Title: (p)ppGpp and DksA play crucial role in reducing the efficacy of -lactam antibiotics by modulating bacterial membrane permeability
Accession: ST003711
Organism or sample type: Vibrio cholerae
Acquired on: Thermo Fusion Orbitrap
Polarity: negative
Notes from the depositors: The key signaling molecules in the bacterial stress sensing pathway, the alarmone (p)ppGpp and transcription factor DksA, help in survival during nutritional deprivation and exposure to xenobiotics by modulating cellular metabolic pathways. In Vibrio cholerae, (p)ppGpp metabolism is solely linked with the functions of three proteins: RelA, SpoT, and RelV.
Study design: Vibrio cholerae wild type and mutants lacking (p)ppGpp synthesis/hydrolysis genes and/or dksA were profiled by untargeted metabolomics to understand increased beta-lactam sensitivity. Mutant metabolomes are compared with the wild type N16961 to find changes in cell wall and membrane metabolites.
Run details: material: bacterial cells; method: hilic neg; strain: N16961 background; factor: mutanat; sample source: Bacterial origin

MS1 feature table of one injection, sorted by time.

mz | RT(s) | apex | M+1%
213.1496 | 134 | 5.8e3 | -
336.6916 | 136 | 4.3e4 | -
257.0780 | 136 | 4.3e4 | -
318.7201 | 136 | 3.7e4 | -
132.9001 | 136 | 3.4e4 | -
227.1038 | 136 | 3.3e4 | -
242.7903 | 136 | 3.0e4 | -
556.4920 | 136 | 2.9e4 | -
558.4893 | 136 | 2.1e4 | -
262.7589 | 136 | 2.0e4 | -
231.0446 | 136 | 2.0e4 | -
706.3547 | 136 | 2.0e4 | -
200.0234 | 136 | 1.9e4 | -
554.4947 | 136 | 1.9e4 | -
117.9286 | 136 | 1.8e4 | -
486.5541 | 136 | 1.8e4 | -
286.0715 | 136 | 1.7e4 | -
560.4866 | 136 | 1.5e4 | -
273.1458 | 136 | 1.4e4 | -
632.4218 | 136 | 1.4e4 | -
708.3518 | 136 | 1.3e4 | -
155.9110 | 136 | 1.3e4 | -
160.8436 | 136 | 1.3e4 | -
157.9081 | 136 | 1.3e4 | -
634.4195 | 136 | 1.2e4 | -
692.3781 | 136 | 1.1e4 | -
436.0016 | 136 | 1.1e4 | -
338.6889 | 136 | 1.1e4 | -
184.0382 | 136 | 1.0e4 | -
202.9605 | 136 | 1.0e4 | -
199.1340 | 136 | 9.2e3 | -
161.8422 | 136 | 8.6e3 | -
114.9339 | 136 | 8.3e3 | -
156.0301 | 136 | 7.9e3 | -
270.2158 | 136 | 6.5e3 | -
247.0396 | 136 | 4.8e3 | -
316.7230 | 138 | 4.8e4 | -
482.5594 | 138 | 4.5e4 | -
153.8685 | 138 | 4.0e4 | -
257.8193 | 138 | 3.9e4 | -
480.5622 | 138 | 3.8e4 | -
197.9543 | 138 | 3.8e4 | -
484.5568 | 138 | 3.8e4 | -
255.8222 | 138 | 3.7e4 | -
78.0347 | 138 | 3.5e4 | -
96.9696 | 138 | 3.4e4 | -
314.7260 | 138 | 2.9e4 | -
410.6240 | 138 | 2.7e4 | -
123.0216 | 138 | 2.5e4 | -
404.6324 | 138 | 2.3e4 | -
390.6556 | 138 | 2.3e4 | -
83.0249 | 138 | 2.3e4 | -
392.6528 | 138 | 2.3e4 | -
119.9469 | 138 | 2.1e4 | -
240.7933 | 138 | 1.9e4 | -
466.5855 | 138 | 1.9e4 | -
464.5882 | 138 | 1.8e4 | -
540.5180 | 138 | 1.7e4 | -
221.9501 | 138 | 1.7e4 | -
478.5651 | 138 | 1.5e4 | -
630.4248 | 138 | 1.5e4 | -
468.5827 | 138 | 1.4e4 | -
538.5210 | 138 | 1.4e4 | -
204.0279 | 138 | 1.4e4 | -
542.5152 | 138 | 1.4e4 | -
320.7174 | 138 | 1.4e4 | -
136.8928 | 138 | 1.3e4 | -
320.0738 | 138 | 1.3e4 | -
284.0624 | 138 | 1.3e4 | -
614.4508 | 138 | 1.3e4 | -
434.0044 | 138 | 1.2e4 | -
244.7875 | 138 | 1.2e4 | -
259.8164 | 138 | 1.2e4 | -
616.4483 | 138 | 1.2e4 | -
201.1133 | 138 | 1.1e4 | -
690.3807 | 138 | 1.1e4 | -
225.1861 | 138 | 1.1e4 | -
628.4274 | 138 | 1.1e4 | -
128.9990 | 138 | 1.0e4 | -
388.6585 | 138 | 1.0e4 | -
412.6216 | 138 | 9.9e3 | -
704.3573 | 138 | 9.5e3 | -
688.3837 | 138 | 9.3e3 | -
185.1547 | 138 | 9.3e3 | -
112.9878 | 138 | 8.8e3 | -
300.7490 | 138 | 8.2e3 | -
125.0354 | 138 | 7.7e3 | -
175.0611 | 138 | 7.4e3 | -
302.7461 | 138 | 7.1e3 | -
509.9342 | 138 | 6.9e3 | -
544.5128 | 138 | 5.9e3 | -
205.9861 | 140 | 4.3e4 | -
179.9834 | 140 | 3.4e4 | -
110.9756 | 140 | 2.9e4 | -
155.8655 | 140 | 2.2e4 | -
173.0399 | 140 | 2.1e4 | -
118.9181 | 140 | 2.1e4 | -
135.0503 | 140 | 2.0e4 | -
80.9650 | 140 | 1.8e4 | -
98.9667 | 140 | 1.4e4 | -
232.9756 | 140 | 1.3e4 | -
282.2521 | 140 | 1.2e4 | -
187.0248 | 140 | 1.1e4 | -
201.0255 | 140 | 9.5e3 | -
186.0771 | 140 | 7.3e3 | -
136.0402 | 140 | 5.0e3 | -
170.0238 | 141 | 2.8e4 | -
168.8575 | 141 | 1.6e4 | -
288.9225 | 141 | 1.6e4 | -
158.8466 | 141 | 1.3e4 | -
172.0209 | 141 | 8.6e3 | -
158.9950 | 141 | 7.6e3 | -
108.0215 | 141 | 5.8e3 | -
164.0352 | 141 | 5.3e3 | -
266.9226 | 143 | 4.6e4 | -
322.8675 | 143 | 4.5e4 | -
286.8912 | 143 | 2.6e4 | -
268.9198 | 143 | 2.4e4 | -
306.8933 | 143 | 2.2e4 | -
166.8605 | 143 | 2.2e4 | -
132.8677 | 143 | 2.1e4 | -
244.9405 | 143 | 2.0e4 | -
232.0827 | 143 | 1.8e4 | -
286.9253 | 143 | 1.8e4 | -
246.9377 | 143 | 1.4e4 | -
135.0116 | 143 | 1.1e4 | -
135.0447 | 143 | 8.5e3 | -
324.8652 | 143 | 7.8e3 | -
270.9174 | 143 | 6.7e3 | -
209.8535 | 143 | 6.4e3 | -
327.9723 | 143 | 6.2e3 | -
392.8059 | 143 | 5.9e3 | -
218.9834 | 145 | 1.8e4 | -
267.0724 | 145 | 1.8e4 | -
282.0332 | 145 | 1.2e4 | -
201.8021 | 145 | 1.1e4 | -
394.8029 | 145 | 8.3e3 | -
468.7355 | 145 | 7.7e3 | -
530.8419 | 145 | 6.4e3 | -
217.0031 | 147 | 4.5e4 | -
434.2662 | 147 | 3.7e4 | -
374.2451 | 147 | 3.4e4 | 24
233.0084 | 147 | 3.0e4 | -
430.1106 | 147 | 1.4e4 | -
474.2218 | 147 | 1.2e4 | -
228.9425 | 147 | 1.1e4 | -
325.0654 | 147 | 9.9e3 | -
148.0614 | 147 | 8.0e3 | -
127.0147 | 147 | 7.3e3 | -
403.3067 | 147 | 5.9e3 | -
195.0874 | 148 | 4.8e4 | 9
215.8863 | 148 | 2.2e4 | -
234.9759 | 148 | 1.3e4 | -
403.9040 | 148 | 8.5e3 | -
217.0718 | 148 | 8.3e3 | -
203.0561 | 148 | 5.6e3 | -
650.6996 | 148 | 5.0e3 | -
221.0667 | 150 | 3.6e4 | -
356.1213 | 150 | 3.6e4 | -
263.0191 | 150 | 3.5e4 | -
187.0014 | 150 | 3.0e4 | -
213.8892 | 150 | 2.9e4 | -
243.9681 | 150 | 2.8e4 | -
103.0399 | 150 | 2.6e4 | -
217.0120 | 150 | 2.5e4 | -
164.9538 | 150 | 2.3e4 | -
146.9829 | 150 | 2.2e4 | -
172.9857 | 150 | 2.0e4 | -
181.0717 | 150 | 1.3e4 | -
225.0629 | 150 | 1.1e4 | -
125.0009 | 150 | 1.0e4 | -
122.0327 | 150 | 9.5e3 | -
278.9803 | 150 | 8.2e3 | -
282.0466 | 150 | 7.9e3 | -
348.2758 | 150 | 7.0e3 | -
374.9536 | 150 | 6.1e3 | -
294.9226 | 150 | 5.4e3 | -
322.9886 | 152 | 2.1e4 | -
352.9717 | 152 | 2.0e4 | -
324.9865 | 152 | 1.8e4 | -
336.9516 | 152 | 1.6e4 | -
354.9688 | 152 | 1.5e4 | -
371.0500 | 152 | 1.1e4 | -
312.8197 | 152 | 6.9e3 | -
310.8223 | 152 | 5.9e3 | -
236.9714 | 152 | 5.3e3 | -
523.1088 | 152 | 5.0e3 | -
341.0394 | 154 | 4.0e4 | -
281.0878 | 154 | 2.4e4 | -
330.2036 | 154 | 2.4e4 | -
171.9468 | 154 | 2.3e4 | -
360.9983 | 154 | 2.1e4 | -
162.0420 | 154 | 2.1e4 | -
140.0352 | 154 | 9.3e3 | -
217.0344 | 154 | 8.8e3 | -
271.1667 | 154 | 6.8e3 | -
428.9014 | 154 | 6.8e3 | -
405.9012 | 154 | 6.7e3 | -
128.9594 | 156 | 4.8e4 | -
230.1035 | 156 | 4.8e4 | -
